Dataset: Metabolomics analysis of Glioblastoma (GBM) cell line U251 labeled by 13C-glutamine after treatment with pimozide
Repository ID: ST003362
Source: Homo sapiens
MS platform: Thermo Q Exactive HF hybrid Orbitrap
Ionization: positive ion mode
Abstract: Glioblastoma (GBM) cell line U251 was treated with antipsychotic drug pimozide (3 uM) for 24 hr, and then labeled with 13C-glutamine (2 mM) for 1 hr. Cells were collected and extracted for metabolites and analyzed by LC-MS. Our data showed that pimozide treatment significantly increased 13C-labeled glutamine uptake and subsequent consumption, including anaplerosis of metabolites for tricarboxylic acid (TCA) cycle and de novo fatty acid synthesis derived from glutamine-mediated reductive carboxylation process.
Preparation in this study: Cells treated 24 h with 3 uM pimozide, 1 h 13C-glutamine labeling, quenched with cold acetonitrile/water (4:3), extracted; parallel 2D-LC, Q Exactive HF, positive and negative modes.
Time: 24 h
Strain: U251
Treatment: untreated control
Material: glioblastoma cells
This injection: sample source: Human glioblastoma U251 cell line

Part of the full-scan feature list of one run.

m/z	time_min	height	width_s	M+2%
361.125	5.98	1.7e5	5	-
269.136	5.99	1.5e5	5	-
132.081	5.99	3.5e5	1	-
431.166	5.99	1.6e5	2	-
159.091	6.00	1.1e6	3	-
227.079	6.00	8.9e5	4	-
130.065	6.00	3.9e5	3	-
345.151	6.00	2.8e5	6	-
210.123	6.00	2.1e5	3	-
258.108	6.00	2.0e5	3	-
146.980	6.00	1.6e5	6	-
453.221	6.00	1.6e5	2	-
409.186	6.00	8.8e5	2	4
160.075	6.00	2.2e5	2	-
146.060	6.00	7.5e5	3	-
144.080	6.00	4.0e5	3	-
287.089	6.00	1.5e5	4	-
112.050	6.01	2.2e5	2	-
170.060	6.01	1.9e5	3	-
403.193	6.01	1.7e5	5	-
527.258	6.01	1.6e5	2	-
241.154	6.01	5.4e5	20	-
249.061	6.01	3.6e5	5	-
140.068	6.01	4.0e5	3	-
119.083	6.01	2.5e5	4	-
525.307	6.02	1.5e5	1	-
598.341	6.03	1.6e5	4	-
614.334	6.03	1.6e5	2	-
454.264	6.03	9.7e5	6	-
466.263	6.03	7.6e5	5	-
353.191	6.03	5.8e5	4	-
528.300	6.03	5.5e5	5	-
468.279	6.03	4.6e5	5	-
450.269	6.03	4.5e5	7	-
512.306	6.03	4.0e5	5	-
436.253	6.03	3.7e5	6	-
494.295	6.03	3.3e5	6	-
318.190	6.03	2.7e5	19	-
362.216	6.03	2.6e5	7	-
404.226	6.03	2.5e5	7	-
